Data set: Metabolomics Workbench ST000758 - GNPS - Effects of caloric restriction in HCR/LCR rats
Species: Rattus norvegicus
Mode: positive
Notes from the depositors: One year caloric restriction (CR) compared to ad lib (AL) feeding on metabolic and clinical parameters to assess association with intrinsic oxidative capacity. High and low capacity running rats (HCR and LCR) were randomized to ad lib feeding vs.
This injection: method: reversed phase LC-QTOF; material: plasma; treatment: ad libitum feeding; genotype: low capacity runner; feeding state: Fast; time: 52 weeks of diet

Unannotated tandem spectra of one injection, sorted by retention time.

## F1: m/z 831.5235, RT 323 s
Peak m/z	Intensity
163.1115	19
184.0726	42
219.1739	70
350.1688	35
378.1692	18
463.2004	8
506.1895	7
540.2623	11
568.3391	67
646.4329	9
702.3624	13
771.5495	8
786.5048	519
796.5759	10
813.6116	158
814.5690	15
822.5114	10
831.5289	1000

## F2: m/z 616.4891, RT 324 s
Peak m/z	Intensity
135.1144	32
149.1324	25
161.1307	33
215.1795	29
243.2093	38
257.2229	30
259.2412	23
285.2437	24
367.3426	34
369.3511	1000
370.3500	27
386.3504	25
397.3907	43
498.1638	36
557.1479	36
581.4622	30
598.4800	55
599.4628	83

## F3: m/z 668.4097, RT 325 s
Peak m/z	Intensity
159.0802	115
215.1430	99
229.1448	37
231.0771	31
253.1213	133
309.1822	35
339.2835	86
351.2492	31
369.3479	61
483.1908	32
493.3864	171
533.4193	181
539.2518	150
595.3170	642
615.4927	80
633.5051	223
651.3781	1000
668.4072	118

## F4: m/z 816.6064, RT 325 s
Peak m/z	Intensity
184.0730	145
367.3365	20
369.3498	40
385.3514	10
429.3774	11
465.3051	9
467.3679	10
505.3978	9
538.3900	9
757.5519	8
758.5673	11
763.5394	25
781.5299	14
781.5639	21
798.5996	763
799.5215	9
800.5757	12
816.6027	1000

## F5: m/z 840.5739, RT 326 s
Peak m/z	Intensity
184.0735	100
431.3491	10
432.3575	13
433.3606	7
780.5510	11
810.5972	8
822.5959	107
840.5745	1000

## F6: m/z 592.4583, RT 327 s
Peak m/z	Intensity
161.1302	41
202.1294	15
206.0813	39
313.2905	19
368.1767	41
369.3495	1000
370.3513	67
385.3380	106
512.4098	49
550.3594	25
551.4051	161
557.4197	25
557.4378	38
574.5015	39
575.4111	52
575.4517	26
575.4947	19
592.4603	313

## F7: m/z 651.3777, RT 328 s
Peak m/z	Intensity
159.0773	25
175.0184	34
231.0722	24
283.0786	23
335.2574	20
336.2616	42
337.2778	65
338.2621	18
338.2806	65
369.3460	57
370.3528	40
383.3379	29
542.4483	32
595.3147	75
598.4946	172
616.5010	1000
633.5157	50
651.3786	138

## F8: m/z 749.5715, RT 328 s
Peak m/z	Intensity
184.0726	92
341.0957	83
363.1650	110
367.2025	123
367.3453	111
369.3515	197
383.3302	1000
384.3336	253
435.3013	107
566.4853	142
689.5026	67
690.4924	101
691.5702	101
696.5156	161
714.5303	492
731.5246	278
731.5816	139
732.5274	400

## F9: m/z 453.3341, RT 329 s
Peak m/z	Intensity
88.1125	19
187.0351	245
239.1439	9
435.3719	11
435.3841	25
453.3337	1000

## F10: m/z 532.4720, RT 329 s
Peak m/z	Intensity
60.0864	102
102.1278	1000
102.1420	151
201.1651	124
255.2157	179
329.2082	102
367.3332	860
381.3561	141
385.3489	519
399.3499	162
413.2794	127
431.3609	78
433.3711	78
435.3654	78
452.3954	106
497.4008	389
515.4062	293
532.4653	976

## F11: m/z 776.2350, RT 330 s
Peak m/z	Intensity
184.0724	139
223.0629	69
266.9988	51
281.0516	157
297.0822	76
299.0591	47
341.0155	149
355.0681	404
359.0351	22
371.0990	416
389.1095	30
415.0305	31
429.0880	178
445.1178	207
503.1066	142
519.1357	35
741.1934	149
776.2300	1000

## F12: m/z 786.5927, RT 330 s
Peak m/z	Intensity
184.0713	57
365.1951	35
367.3333	173
368.3408	24
369.3506	251
370.3489	28
371.3566	28
383.2048	34
384.3350	23
385.3405	24
435.2722	20
607.4835	36
691.5040	43
715.5234	31
733.5357	46
751.5564	68
768.5765	45
786.5834	1000
